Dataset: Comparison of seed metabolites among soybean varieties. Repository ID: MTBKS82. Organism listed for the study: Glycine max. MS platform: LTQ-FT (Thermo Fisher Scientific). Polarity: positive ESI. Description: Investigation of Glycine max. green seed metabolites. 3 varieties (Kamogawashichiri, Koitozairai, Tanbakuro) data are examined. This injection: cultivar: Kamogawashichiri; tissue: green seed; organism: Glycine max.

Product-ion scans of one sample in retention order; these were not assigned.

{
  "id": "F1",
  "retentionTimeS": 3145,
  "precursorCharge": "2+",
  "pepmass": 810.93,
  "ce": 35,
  "mzs": [666.03, 666.95, 680.10, 680.90, 722.40, 723.08, 736.60, 737.62, 787.91, 788.66, 1065.53, 1164.53, 1165.68, 1221.57],
  "intensities": [169, 67, 710, 125, 67, 60, 1000, 221, 125, 80, 119, 219, 88, 81]
}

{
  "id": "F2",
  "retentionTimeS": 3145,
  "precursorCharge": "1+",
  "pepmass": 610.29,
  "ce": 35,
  "mzs": [195.13, 236.29, 365.23, 368.40, 395.33, 396.42, 397.26, 398.34, 436.11, 448.27, 449.26, 450.20, 577.33, 578.44],
  "intensities": [146, 93, 122, 139, 46, 113, 1000, 223, 139, 992, 229, 42, 241, 96]
}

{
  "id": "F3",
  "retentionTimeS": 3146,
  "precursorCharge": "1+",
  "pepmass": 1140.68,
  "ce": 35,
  "mzs": [1011.74, 1053.65, 1054.69, 1081.62, 1082.68, 1083.70, 1084.58, 1111.60, 1121.66, 1122.66, 1123.62, 1124.62],
  "intensities": [22, 34, 22, 1000, 517, 220, 44, 34, 361, 205, 97, 31]
}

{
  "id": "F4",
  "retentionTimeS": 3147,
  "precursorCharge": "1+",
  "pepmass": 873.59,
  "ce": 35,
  "mzs": [533.35, 534.37, 535.38, 592.45, 593.37, 594.35, 595.39],
  "intensities": [544, 198, 40, 230, 1000, 374, 76]
}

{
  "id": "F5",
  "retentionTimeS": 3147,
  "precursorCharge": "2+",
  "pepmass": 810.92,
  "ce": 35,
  "mzs": [666.12, 680.09, 681.09, 722.66, 728.14, 736.65, 737.64, 788.20, 793.65, 994.53, 1066.53, 1164.63, 1165.54, 1221.61],
  "intensities": [186, 587, 76, 108, 58, 1000, 156, 155, 75, 72, 54, 146, 86, 95]
}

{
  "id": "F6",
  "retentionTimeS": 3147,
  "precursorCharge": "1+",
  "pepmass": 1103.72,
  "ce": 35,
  "mzs": [485.35, 486.42, 607.42, 632.41, 647.33, 665.36, 666.40, 667.29, 892.46, 1043.42, 1044.52, 1045.62, 1083.58, 1084.67],
  "intensities": [123, 133, 106, 87, 209, 1000, 322, 105, 113, 320, 236, 91, 235, 156]
}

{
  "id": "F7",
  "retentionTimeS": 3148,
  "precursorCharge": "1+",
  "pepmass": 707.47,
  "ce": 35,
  "mzs": [317.40, 577.47, 595.45, 596.50, 613.71, 614.60],
  "intensities": [26, 34, 1000, 215, 25, 26]
}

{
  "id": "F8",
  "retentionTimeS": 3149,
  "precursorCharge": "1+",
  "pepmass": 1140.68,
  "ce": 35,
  "mzs": [914.64, 1010.47, 1011.53, 1012.69, 1053.73, 1081.66, 1082.65, 1083.67, 1084.63, 1111.78, 1121.63, 1122.67, 1123.69, 1124.76],
  "intensities": [30, 40, 29, 21, 38, 1000, 557, 202, 48, 29, 400, 206, 90, 23]
}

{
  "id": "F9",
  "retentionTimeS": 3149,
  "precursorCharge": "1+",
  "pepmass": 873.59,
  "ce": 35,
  "mzs": [533.36, 534.39, 535.35, 561.37, 592.33, 593.35, 594.38, 595.38],
  "intensities": [519, 209, 42, 21, 145, 1000, 371, 71]
}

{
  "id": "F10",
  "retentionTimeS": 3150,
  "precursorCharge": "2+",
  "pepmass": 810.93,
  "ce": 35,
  "mzs": [665.85, 666.67, 679.78, 680.49, 722.62, 736.64, 737.55, 788.23, 789.14, 1065.49, 1164.54, 1165.57, 1166.58, 1221.59],
  "intensities": [80, 117, 291, 315, 132, 1000, 188, 141, 67, 87, 233, 121, 61, 69]
}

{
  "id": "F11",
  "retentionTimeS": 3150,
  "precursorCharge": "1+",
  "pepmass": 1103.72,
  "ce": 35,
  "mzs": [485.30, 486.35, 607.27, 647.30, 648.45, 665.29, 666.29, 667.32, 891.65, 892.46, 1043.42, 1044.48, 1083.59, 1084.70],
  "intensities": [152, 106, 99, 195, 74, 1000, 348, 82, 75, 129, 427, 211, 190, 184]
}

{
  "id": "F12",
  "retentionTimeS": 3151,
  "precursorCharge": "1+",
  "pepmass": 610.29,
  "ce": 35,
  "mzs": [195.07, 236.17, 365.20, 366.17, 368.30, 396.57, 397.27, 398.23, 436.22, 448.28, 449.33, 577.31, 578.30, 592.26],
  "intensities": [175, 71, 99, 55, 90, 112, 872, 266, 141, 1000, 229, 254, 86, 43]
}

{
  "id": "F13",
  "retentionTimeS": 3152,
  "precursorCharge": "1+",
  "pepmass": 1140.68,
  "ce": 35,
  "mzs": [1010.63, 1011.49, 1053.60, 1081.57, 1082.70, 1083.72, 1084.62, 1111.78, 1121.65, 1122.65, 1123.68, 1124.66],
  "intensities": [38, 24, 39, 1000, 491, 207, 49, 25, 413, 239, 90, 31]
}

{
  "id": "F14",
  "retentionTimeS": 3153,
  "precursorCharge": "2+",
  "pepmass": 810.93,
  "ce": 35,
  "mzs": [665.91, 666.60, 680.13, 681.17, 722.58, 736.60, 737.57, 788.12, 793.26, 1065.61, 1066.56, 1164.60, 1165.57, 1221.61],
  "intensities": [88, 60, 560, 91, 115, 1000, 180, 196, 62, 98, 71, 134, 70, 82]
}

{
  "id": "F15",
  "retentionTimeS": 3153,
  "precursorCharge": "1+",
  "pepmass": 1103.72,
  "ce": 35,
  "mzs": [485.32, 486.28, 607.45, 647.37, 648.26, 665.31, 666.36, 892.46, 893.61, 1043.51, 1044.50, 1045.61, 1083.59, 1084.61],
  "intensities": [125, 135, 148, 267, 93, 1000, 452, 140, 104, 408, 233, 81, 233, 182]
}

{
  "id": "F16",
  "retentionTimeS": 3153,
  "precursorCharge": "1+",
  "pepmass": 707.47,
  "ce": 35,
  "mzs": [317.30, 521.38, 595.47, 596.60, 690.39],
  "intensities": [39, 24, 1000, 228, 29]
}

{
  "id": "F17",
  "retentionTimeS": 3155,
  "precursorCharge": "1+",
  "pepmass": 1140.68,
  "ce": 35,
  "mzs": [1010.48, 1011.63, 1053.57, 1054.54, 1081.63, 1082.64, 1083.61, 1084.72, 1111.74, 1121.63, 1122.65, 1123.69, 1124.76],
  "intensities": [35, 36, 23, 25, 1000, 534, 187, 63, 24, 292, 215, 70, 34]
}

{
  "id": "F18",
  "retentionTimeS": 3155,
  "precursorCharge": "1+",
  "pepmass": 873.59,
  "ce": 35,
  "mzs": [533.32, 534.36, 535.44, 561.40, 592.35, 593.35, 594.38, 595.39],
  "intensities": [533, 231, 33, 20, 160, 1000, 364, 71]
}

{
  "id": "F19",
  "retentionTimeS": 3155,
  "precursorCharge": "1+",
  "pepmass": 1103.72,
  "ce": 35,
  "mzs": [485.32, 486.24, 607.31, 647.33, 665.29, 666.43, 667.46, 834.49, 892.50, 1043.47, 1044.51, 1045.49, 1083.65, 1084.66],
  "intensities": [122, 77, 113, 218, 1000, 365, 72, 63, 107, 302, 178, 81, 222, 141]
}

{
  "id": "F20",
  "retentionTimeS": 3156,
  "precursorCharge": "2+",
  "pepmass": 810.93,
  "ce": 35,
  "mzs": [665.89, 666.50, 680.12, 681.03, 722.65, 736.66, 737.55, 788.10, 793.25, 1065.48, 1164.59, 1165.50, 1221.67, 1222.63],
  "intensities": [72, 136, 625, 137, 146, 1000, 183, 159, 75, 87, 227, 154, 81, 66]
}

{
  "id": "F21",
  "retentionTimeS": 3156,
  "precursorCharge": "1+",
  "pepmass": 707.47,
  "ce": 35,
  "mzs": [317.28, 335.29, 595.50, 596.49],
  "intensities": [25, 38, 1000, 174]
}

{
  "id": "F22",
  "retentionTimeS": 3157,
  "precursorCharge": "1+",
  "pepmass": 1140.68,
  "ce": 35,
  "mzs": [1010.48, 1011.57, 1053.61, 1054.77, 1081.65, 1082.68, 1083.68, 1084.78, 1111.73, 1112.63, 1121.70, 1122.73, 1123.78, 1124.71],
  "intensities": [32, 29, 40, 25, 1000, 610, 233, 66, 29, 33, 398, 224, 86, 39]
}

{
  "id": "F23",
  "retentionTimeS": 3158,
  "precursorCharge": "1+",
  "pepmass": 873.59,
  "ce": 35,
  "mzs": [533.37, 534.35, 535.41, 561.26, 592.53, 593.38, 594.40, 595.37],
  "intensities": [596, 211, 41, 23, 267, 1000, 383, 70]
}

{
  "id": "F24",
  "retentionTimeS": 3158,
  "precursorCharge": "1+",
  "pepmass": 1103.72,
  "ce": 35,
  "mzs": [485.30, 486.28, 607.40, 647.33, 648.29, 665.32, 666.32, 667.45, 892.46, 1043.50, 1044.54, 1045.49, 1083.67, 1084.62],
  "intensities": [118, 107, 81, 200, 85, 1000, 352, 87, 134, 278, 155, 61, 218, 101]
}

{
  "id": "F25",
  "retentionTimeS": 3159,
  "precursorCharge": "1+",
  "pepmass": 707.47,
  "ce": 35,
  "mzs": [317.39, 539.46, 559.68, 577.56, 595.48, 596.60, 689.52, 690.56],
  "intensities": [37, 31, 20, 23, 1000, 211, 25, 20]
}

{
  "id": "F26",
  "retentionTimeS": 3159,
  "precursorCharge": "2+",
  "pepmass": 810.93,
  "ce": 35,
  "mzs": [666.11, 679.88, 680.53, 681.42, 722.39, 723.19, 736.38, 737.02, 738.10, 787.99, 788.71, 1164.58, 1165.72, 1221.68],
  "intensities": [331, 714, 470, 116, 275, 208, 1000, 968, 118, 274, 162, 335, 183, 158]
}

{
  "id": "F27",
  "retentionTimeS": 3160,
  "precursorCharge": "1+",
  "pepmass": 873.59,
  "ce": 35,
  "mzs": [533.34, 534.39, 535.46, 592.40, 593.37, 594.40, 595.39],
  "intensities": [553, 218, 47, 211, 1000, 409, 94]
}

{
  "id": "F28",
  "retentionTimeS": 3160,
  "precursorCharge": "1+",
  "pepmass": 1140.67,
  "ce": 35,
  "mzs": [914.55, 1010.78, 1053.70, 1054.63, 1055.80, 1081.60, 1082.66, 1083.63, 1084.71, 1111.76, 1121.60, 1122.65, 1123.64, 1124.67],
  "intensities": [21, 38, 46, 43, 21, 1000, 628, 232, 61, 36, 414, 220, 88, 26]
}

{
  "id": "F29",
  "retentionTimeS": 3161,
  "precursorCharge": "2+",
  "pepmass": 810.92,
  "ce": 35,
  "mzs": [666.09, 679.88, 680.49, 722.43, 723.11, 727.81, 736.55, 737.42, 788.05, 1065.46, 1164.63, 1165.60, 1221.50, 1222.64],
  "intensities": [125, 306, 264, 88, 76, 97, 1000, 193, 125, 118, 125, 172, 117, 69]
}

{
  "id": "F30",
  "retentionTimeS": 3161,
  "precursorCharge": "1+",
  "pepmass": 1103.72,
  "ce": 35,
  "mzs": [339.28, 485.38, 486.38, 607.36, 647.39, 665.34, 666.35, 667.38, 892.48, 1043.49, 1044.52, 1045.63, 1083.64, 1084.74],
  "intensities": [76, 147, 106, 124, 232, 1000, 309, 101, 106, 380, 196, 99, 197, 185]
}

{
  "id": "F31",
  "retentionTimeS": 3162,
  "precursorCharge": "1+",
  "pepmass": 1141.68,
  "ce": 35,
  "mzs": [1010.63, 1011.62, 1053.62, 1054.67, 1081.70, 1082.70, 1083.68, 1084.68, 1111.75, 1121.67, 1122.69, 1123.71, 1124.76],
  "intensities": [32, 23, 24, 26, 1000, 604, 245, 73, 24, 357, 285, 96, 23]
}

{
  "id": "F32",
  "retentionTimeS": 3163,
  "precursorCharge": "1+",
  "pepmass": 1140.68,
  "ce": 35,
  "mzs": [1010.65, 1053.84, 1081.63, 1082.67, 1083.65, 1084.76, 1111.70, 1121.63, 1122.73, 1123.71, 1124.62],
  "intensities": [38, 32, 1000, 626, 240, 88, 40, 361, 255, 73, 22]
}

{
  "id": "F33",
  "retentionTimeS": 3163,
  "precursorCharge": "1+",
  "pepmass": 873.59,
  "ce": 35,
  "mzs": [533.35, 534.32, 535.32, 561.27, 592.56, 593.38, 594.36, 595.39],
  "intensities": [554, 217, 44, 23, 262, 1000, 371, 61]
}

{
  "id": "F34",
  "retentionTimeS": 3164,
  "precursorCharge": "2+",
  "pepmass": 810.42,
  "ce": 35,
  "mzs": [666.02, 680.09, 681.00, 722.62, 727.79, 736.65, 737.59, 788.25, 793.20, 1065.53, 1164.55, 1165.54, 1221.58, 1222.56],
  "intensities": [150, 618, 102, 94, 58, 1000, 183, 205, 91, 103, 212, 112, 85, 53]
}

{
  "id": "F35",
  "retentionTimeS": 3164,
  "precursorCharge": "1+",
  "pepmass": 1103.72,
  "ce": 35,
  "mzs": [485.31, 486.38, 607.34, 647.38, 648.34, 665.38, 666.40, 667.48, 892.47, 1043.49, 1044.57, 1045.63, 1083.59, 1084.70],
  "intensities": [114, 115, 91, 176, 115, 1000, 346, 101, 102, 361, 215, 102, 226, 156]
}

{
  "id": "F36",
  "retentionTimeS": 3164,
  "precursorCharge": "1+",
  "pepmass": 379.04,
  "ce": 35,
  "mzs": [310.02, 311.07, 312.04],
  "intensities": [1000, 143, 292]
}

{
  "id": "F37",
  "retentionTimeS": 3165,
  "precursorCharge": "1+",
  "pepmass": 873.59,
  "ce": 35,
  "mzs": [533.36, 534.36, 535.38, 592.43, 593.38, 594.36, 595.40],
  "intensities": [535, 222, 53, 175, 1000, 380, 80]
}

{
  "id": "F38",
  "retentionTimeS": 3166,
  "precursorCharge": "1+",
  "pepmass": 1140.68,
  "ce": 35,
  "mzs": [914.65, 1010.55, 1011.52, 1053.61, 1081.64, 1082.65, 1083.67, 1084.68, 1111.58, 1112.72, 1121.73, 1122.73, 1123.70, 1124.63],
  "intensities": [25, 29, 25, 29, 1000, 614, 196, 61, 37, 25, 419, 237, 82, 35]
}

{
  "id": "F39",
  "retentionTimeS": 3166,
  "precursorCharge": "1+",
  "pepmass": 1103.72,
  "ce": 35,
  "mzs": [485.38, 486.33, 607.30, 647.27, 648.38, 665.36, 666.37, 667.39, 834.37, 892.47, 1043.46, 1044.52, 1083.71, 1084.73],
  "intensities": [179, 108, 104, 236, 94, 1000, 454, 90, 86, 152, 411, 266, 194, 178]
}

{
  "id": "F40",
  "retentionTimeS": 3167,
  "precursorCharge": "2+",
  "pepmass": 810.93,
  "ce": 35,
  "mzs": [666.14, 679.84, 680.53, 681.54, 722.46, 736.39, 737.05, 788.18, 793.26, 794.17, 1065.53, 1164.54, 1165.56, 1221.59],
  "intensities": [237, 561, 471, 100, 194, 1000, 972, 311, 108, 107, 109, 297, 172, 145]
}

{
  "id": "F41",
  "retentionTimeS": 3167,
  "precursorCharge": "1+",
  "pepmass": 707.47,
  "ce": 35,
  "mzs": [317.32, 577.48, 595.47, 596.57, 613.73, 688.13],
  "intensities": [33, 29, 1000, 222, 27, 28]
}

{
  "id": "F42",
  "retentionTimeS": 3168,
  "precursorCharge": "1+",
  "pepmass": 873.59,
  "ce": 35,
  "mzs": [533.37, 534.36, 535.32, 592.54, 593.39, 594.34, 595.37],
  "intensities": [600, 216, 50, 236, 1000, 392, 80]
}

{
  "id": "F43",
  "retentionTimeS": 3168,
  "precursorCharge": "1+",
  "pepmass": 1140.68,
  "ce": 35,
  "mzs": [1010.62, 1053.74, 1054.70, 1081.67, 1082.71, 1083.65, 1084.77, 1111.63, 1121.69, 1122.75, 1123.72, 1124.79],
  "intensities": [63, 42, 34, 1000, 628, 219, 75, 30, 388, 214, 107, 27]
}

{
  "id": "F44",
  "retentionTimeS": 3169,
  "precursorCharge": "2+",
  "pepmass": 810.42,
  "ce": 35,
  "mzs": [666.03, 679.82, 680.61, 722.60, 736.33, 737.29, 787.91, 788.69, 793.29, 1065.49, 1066.58, 1164.54, 1165.62, 1222.58],
  "intensities": [320, 355, 447, 223, 1000, 933, 138, 119, 130, 100, 106, 329, 133, 107]
}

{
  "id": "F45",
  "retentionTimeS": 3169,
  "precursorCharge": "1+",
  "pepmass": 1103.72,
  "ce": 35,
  "mzs": [485.30, 486.36, 607.30, 608.28, 632.42, 647.32, 665.35, 666.39, 667.42, 892.44, 1043.37, 1044.45, 1083.59, 1084.61],
  "intensities": [102, 82, 90, 84, 67, 192, 1000, 362, 84, 135, 337, 176, 254, 136]
}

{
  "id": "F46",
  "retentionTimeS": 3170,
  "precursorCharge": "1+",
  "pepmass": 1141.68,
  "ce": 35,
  "mzs": [1010.43, 1011.66, 1053.65, 1054.62, 1081.65, 1082.67, 1083.73, 1084.61, 1111.73, 1121.67, 1122.65, 1123.77, 1124.63],
  "intensities": [49, 27, 36, 22, 1000, 714, 304, 61, 27, 462, 287, 156, 40]
}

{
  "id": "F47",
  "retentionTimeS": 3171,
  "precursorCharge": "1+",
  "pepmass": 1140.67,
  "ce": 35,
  "mzs": [1010.60, 1011.54, 1053.62, 1054.66, 1081.62, 1082.60, 1083.63, 1084.69, 1121.70, 1122.67, 1123.69, 1124.68],
  "intensities": [51, 24, 24, 33, 1000, 536, 245, 50, 395, 229, 90, 29]
}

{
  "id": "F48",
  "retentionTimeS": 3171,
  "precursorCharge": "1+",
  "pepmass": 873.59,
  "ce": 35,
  "mzs": [533.35, 534.38, 535.40, 592.42, 593.37, 594.39, 595.38],
  "intensities": [572, 225, 50, 213, 1000, 357, 76]
}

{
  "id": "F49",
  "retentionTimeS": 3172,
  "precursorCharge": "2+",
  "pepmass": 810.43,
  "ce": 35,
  "mzs": [665.95, 666.74, 679.80, 680.53, 681.42, 722.59, 736.68, 737.50, 788.12, 789.05, 792.97, 1065.59, 1164.63, 1165.64],
  "intensities": [120, 80, 338, 395, 73, 177, 1000, 221, 176, 77, 57, 107, 192, 80]
}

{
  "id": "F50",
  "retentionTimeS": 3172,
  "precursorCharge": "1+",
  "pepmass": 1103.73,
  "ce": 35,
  "mzs": [485.33, 486.31, 607.40, 647.37, 648.41, 665.32, 666.39, 667.44, 891.77, 892.61, 1043.52, 1044.54, 1083.60, 1084.65],
  "intensities": [168, 151, 138, 271, 81, 1000, 432, 96, 87, 159, 370, 260, 258, 186]
}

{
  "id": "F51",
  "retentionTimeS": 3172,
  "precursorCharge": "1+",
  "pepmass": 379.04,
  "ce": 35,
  "mzs": [310.04, 311.02, 312.00],
  "intensities": [1000, 128, 249]
}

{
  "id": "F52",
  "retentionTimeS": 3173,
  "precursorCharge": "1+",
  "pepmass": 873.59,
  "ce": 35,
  "mzs": [533.37, 534.38, 535.34, 592.35, 593.37, 594.31, 595.32],
  "intensities": [547, 214, 38, 165, 1000, 360, 74]
}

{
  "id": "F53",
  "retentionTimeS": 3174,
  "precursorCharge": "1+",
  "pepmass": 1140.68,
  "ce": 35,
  "mzs": [1010.59, 1011.66, 1012.68, 1053.67, 1081.64, 1082.67, 1083.61, 1084.70, 1111.72, 1112.93, 1121.65, 1122.64, 1123.69, 1124.59],
  "intensities": [52, 44, 20, 37, 1000, 640, 238, 58, 25, 26, 398, 238, 111, 43]
}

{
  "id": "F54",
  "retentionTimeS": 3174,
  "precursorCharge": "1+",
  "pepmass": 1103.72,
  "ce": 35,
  "mzs": [485.37, 486.36, 607.38, 632.32, 647.39, 648.49, 665.30, 666.42, 667.50, 892.24, 1043.49, 1044.47, 1083.70, 1084.65],
  "intensities": [84, 98, 101, 79, 199, 66, 1000, 360, 81, 173, 319, 201, 198, 155]
}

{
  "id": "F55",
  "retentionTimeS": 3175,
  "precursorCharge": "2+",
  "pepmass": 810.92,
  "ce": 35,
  "mzs": [666.19, 679.84, 680.47, 681.23, 722.62, 736.58, 737.54, 788.15, 789.18, 994.53, 1065.60, 1164.59, 1165.53, 1221.59],
  "intensities": [170, 378, 301, 114, 152, 1000, 234, 182, 66, 57, 85, 187, 80, 83]
}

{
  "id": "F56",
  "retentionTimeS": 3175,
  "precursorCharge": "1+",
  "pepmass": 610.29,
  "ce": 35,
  "mzs": [195.10, 236.19, 365.21, 366.33, 368.25, 396.27, 397.33, 398.33, 436.32, 448.27, 449.24, 577.30, 578.35, 592.39],
  "intensities": [191, 62, 135, 55, 93, 67, 917, 276, 132, 1000, 252, 224, 85, 44]
}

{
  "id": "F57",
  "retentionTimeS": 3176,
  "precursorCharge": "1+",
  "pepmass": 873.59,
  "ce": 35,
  "mzs": [533.40, 534.37, 535.34, 561.23, 592.55, 593.37, 594.32, 595.33],
  "intensities": [595, 218, 42, 27, 283, 1000, 437, 91]
}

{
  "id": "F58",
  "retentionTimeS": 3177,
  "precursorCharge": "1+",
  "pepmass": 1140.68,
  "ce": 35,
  "mzs": [914.35, 1010.60, 1011.72, 1053.61, 1054.74, 1081.60, 1082.65, 1083.64, 1084.69, 1111.80, 1121.63, 1122.68, 1123.64],
  "intensities": [20, 59, 37, 37, 24, 1000, 526, 232, 73, 34, 389, 214, 90]
}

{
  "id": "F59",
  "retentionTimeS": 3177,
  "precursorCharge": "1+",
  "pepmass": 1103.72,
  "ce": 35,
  "mzs": [485.42, 486.40, 607.32, 647.34, 648.31, 665.37, 666.36, 667.45, 892.48, 893.46, 1043.50, 1044.56, 1083.62, 1084.65],
  "intensities": [136, 142, 76, 180, 110, 1000, 384, 79, 141, 70, 292, 197, 235, 184]
}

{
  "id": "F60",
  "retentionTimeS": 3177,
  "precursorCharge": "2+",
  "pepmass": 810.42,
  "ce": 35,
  "mzs": [666.19, 680.09, 680.80, 722.61, 736.44, 737.14, 738.07, 788.03, 788.95, 793.34, 1065.58, 1164.57, 1165.56, 1221.73],
  "intensities": [331, 1000, 253, 151, 848, 913, 98, 243, 97, 117, 124, 289, 210, 179]
}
